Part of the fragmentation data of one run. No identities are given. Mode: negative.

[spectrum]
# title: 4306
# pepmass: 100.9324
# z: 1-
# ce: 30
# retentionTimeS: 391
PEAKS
'99.9246' '689', '100.9324' '1000'

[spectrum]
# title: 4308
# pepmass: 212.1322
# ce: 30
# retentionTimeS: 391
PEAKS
'92.0493' '308', '134.0269' '55', '136.0427' '203', '141.0004' '297', '146.0965' '460',
'148.1121' '1000', '156.0115' '212'

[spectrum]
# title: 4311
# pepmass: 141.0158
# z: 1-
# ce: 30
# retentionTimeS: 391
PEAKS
'73.1504' '745', '73.2753' '730', '123.6636' '840', '125.6361' '1000'

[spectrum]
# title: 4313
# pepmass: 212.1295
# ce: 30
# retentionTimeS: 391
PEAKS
'92.0493' '298', '134.0271' '50', '136.0426' '201', '141.0004' '313', '146.0965' '438',
'148.1122' '1000', '156.0116' '192'

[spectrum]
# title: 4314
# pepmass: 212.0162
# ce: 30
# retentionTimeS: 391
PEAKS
'92.0494' '275', '134.0268' '53', '136.0427' '229', '141.0004' '289', '146.0965' '451',
'148.1122' '1000', '156.0114' '201'

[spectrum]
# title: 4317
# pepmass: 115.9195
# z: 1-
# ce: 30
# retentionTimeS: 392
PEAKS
'78.9785' '115', '89.0132' '765', '115.9198' '1000'

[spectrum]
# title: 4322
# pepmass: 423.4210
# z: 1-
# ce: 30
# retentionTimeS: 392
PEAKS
'105.8531' '9', '105.8603' '6', '136.9172' '5', '304.2308' '9', '304.2661' '7',
'330.2385' '7', '423.4214' '1000'

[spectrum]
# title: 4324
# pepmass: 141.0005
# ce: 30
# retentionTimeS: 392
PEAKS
'74.3478' '846', '76.3498' '963', '99.4563' '765', '126.6393' '1000'

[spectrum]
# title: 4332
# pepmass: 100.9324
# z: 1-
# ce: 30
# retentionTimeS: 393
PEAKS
'70.1363' '11', '75.7257' '11', '100.9323' '1000'

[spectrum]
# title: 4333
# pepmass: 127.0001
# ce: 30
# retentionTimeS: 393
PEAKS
'75.7807' '817', '89.4670' '883', '102.5034' '833', '108.0510' '1000'

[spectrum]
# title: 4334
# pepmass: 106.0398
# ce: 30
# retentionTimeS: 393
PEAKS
'72.6929' '32', '106.0399' '1000'

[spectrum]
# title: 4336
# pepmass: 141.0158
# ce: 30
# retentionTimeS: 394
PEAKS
'71.0701' '679', '104.6472' '810', '127.3242' '907', '138.3144' '879', '141.0187' '1000'

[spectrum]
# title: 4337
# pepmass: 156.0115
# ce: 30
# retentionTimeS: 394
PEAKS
'78.9720' '12', '92.0493' '402', '129.0444' '20', '156.0115' '1000'

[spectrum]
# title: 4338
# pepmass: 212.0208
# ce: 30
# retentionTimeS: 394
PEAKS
'92.0493' '262', '134.0269' '66', '136.0426' '217', '141.0005' '322', '146.0965' '436',
'148.1122' '1000', '156.0117' '191'

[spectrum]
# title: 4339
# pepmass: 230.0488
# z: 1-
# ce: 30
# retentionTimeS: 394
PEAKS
'91.5851' '813', '93.8223' '715', '145.6387' '806', '220.6485' '1000'

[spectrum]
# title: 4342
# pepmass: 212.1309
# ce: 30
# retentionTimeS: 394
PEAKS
'92.0494' '274', '136.0425' '187', '141.0005' '269', '146.0965' '458', '148.1121' '1000',
'156.0117' '208'

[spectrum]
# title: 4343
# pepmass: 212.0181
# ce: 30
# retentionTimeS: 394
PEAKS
'92.0493' '292', '136.0426' '196', '141.0005' '290', '146.0965' '484', '148.1122' '1000',
'156.0114' '208'

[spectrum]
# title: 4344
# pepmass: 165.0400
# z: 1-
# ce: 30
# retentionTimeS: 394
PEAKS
'74.9895' '37', '91.0211' '11', '92.9997' '35', '121.0285' '19', '149.0085' '1000',
'165.0400' '308'

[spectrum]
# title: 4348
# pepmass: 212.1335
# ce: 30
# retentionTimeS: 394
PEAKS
'92.0493' '280', '134.0269' '58', '136.0427' '233', '141.0003' '293', '146.0965' '468',
'148.1121' '1000', '156.0112' '194'

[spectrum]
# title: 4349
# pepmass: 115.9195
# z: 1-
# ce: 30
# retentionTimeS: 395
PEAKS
'89.0133' '775', '99.6661' '116', '115.9197' '1000'

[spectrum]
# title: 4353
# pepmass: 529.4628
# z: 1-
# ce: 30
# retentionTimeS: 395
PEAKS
'267.2691' '21', '529.4628' '1000'

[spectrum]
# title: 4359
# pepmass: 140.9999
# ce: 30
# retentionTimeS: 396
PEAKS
'114.0087' '1000'

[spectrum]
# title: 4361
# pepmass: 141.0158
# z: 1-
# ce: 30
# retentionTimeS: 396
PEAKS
'77.0771' '461', '83.7318' '504', '91.3159' '434', '141.0192' '1000'

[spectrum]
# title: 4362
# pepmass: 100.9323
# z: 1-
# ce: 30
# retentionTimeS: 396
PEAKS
'94.9200' '11', '100.9324' '1000'

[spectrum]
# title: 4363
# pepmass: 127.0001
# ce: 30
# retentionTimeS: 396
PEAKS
'74.0768' '912', '101.2073' '858', '119.4295' '1000'

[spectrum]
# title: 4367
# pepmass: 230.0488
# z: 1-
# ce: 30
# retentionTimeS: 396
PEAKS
'84.9899' '207', '96.3862' '221', '98.8896' '222', '129.2912' '186', '184.0434' '232',
'217.5181' '1000'

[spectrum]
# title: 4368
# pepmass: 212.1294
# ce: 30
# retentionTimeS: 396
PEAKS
'92.0494' '285', '136.0428' '195', '141.0005' '337', '146.0965' '487', '148.1122' '1000',
'156.0116' '190'

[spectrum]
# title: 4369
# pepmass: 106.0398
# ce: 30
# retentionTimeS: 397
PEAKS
'76.6579' '36', '80.5978' '34', '93.7784' '30', '106.0399' '1000'

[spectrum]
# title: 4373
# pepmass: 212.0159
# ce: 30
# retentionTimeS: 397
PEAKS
'92.0493' '248', '136.0427' '182', '141.0005' '303', '146.0965' '415', '148.1122' '1000',
'156.0115' '181', '212.0141' '79'

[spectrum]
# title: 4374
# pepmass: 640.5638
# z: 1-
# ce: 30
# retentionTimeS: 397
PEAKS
'85.0935' '716', '230.1026' '795', '247.7414' '744', '463.2037' '1000', '505.0742' '911',
'529.0632' '831'

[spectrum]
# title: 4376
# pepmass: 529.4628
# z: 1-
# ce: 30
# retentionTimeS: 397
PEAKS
'267.2696' '11', '529.4629' '1000'

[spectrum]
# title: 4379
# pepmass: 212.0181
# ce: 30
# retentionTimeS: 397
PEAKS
'92.0493' '282', '134.0268' '62', '136.0428' '250', '141.0003' '274', '146.0965' '433',
'148.1122' '1000', '156.0116' '191', '212.0150' '64'

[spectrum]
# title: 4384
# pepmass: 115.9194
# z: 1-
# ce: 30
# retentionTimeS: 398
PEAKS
'89.0135' '566', '99.8781' '101', '99.9248' '179', '115.9196' '1000'

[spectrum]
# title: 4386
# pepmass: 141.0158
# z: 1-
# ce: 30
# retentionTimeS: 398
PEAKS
'74.5030' '442', '141.0195' '1000'

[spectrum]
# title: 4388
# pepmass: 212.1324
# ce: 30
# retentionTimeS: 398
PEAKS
'92.0492' '277', '134.0270' '64', '136.0426' '219', '141.0004' '310', '146.0965' '419',
'148.1122' '1000', '156.0115' '213', '212.1342' '61'

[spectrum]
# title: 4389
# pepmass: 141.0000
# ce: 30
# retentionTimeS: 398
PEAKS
'73.0769' '900', '87.8679' '861', '98.9712' '1000', '114.0561' '791'

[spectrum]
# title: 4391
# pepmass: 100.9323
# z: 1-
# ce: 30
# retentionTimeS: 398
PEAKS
'82.9388' '7', '100.9323' '1000'

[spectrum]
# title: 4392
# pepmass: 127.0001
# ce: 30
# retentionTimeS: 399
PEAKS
'89.4272' '1000'

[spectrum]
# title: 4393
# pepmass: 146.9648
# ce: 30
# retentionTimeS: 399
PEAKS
'73.1583' '964', '78.9841' '964', '86.6744' '952', '92.0981' '1000', '95.5846' '938'

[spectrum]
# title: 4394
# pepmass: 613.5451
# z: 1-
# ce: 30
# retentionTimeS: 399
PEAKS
'228.1959' '226', '331.7865' '223', '412.7570' '230', '481.3000' '1000'

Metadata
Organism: Homo sapiens
Mass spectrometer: Thermo Q Exactive HF hybrid Orbitrap
Preparation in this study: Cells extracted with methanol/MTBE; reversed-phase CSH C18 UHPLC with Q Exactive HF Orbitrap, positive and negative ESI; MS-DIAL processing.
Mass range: lowmz
Time: 6 days
Method: reversed phase C18, negative mode
Genotype: HADHA mutant
Material: iPSC-derived cardiomyocytes
Treatment: fatty acid supplementation
Project: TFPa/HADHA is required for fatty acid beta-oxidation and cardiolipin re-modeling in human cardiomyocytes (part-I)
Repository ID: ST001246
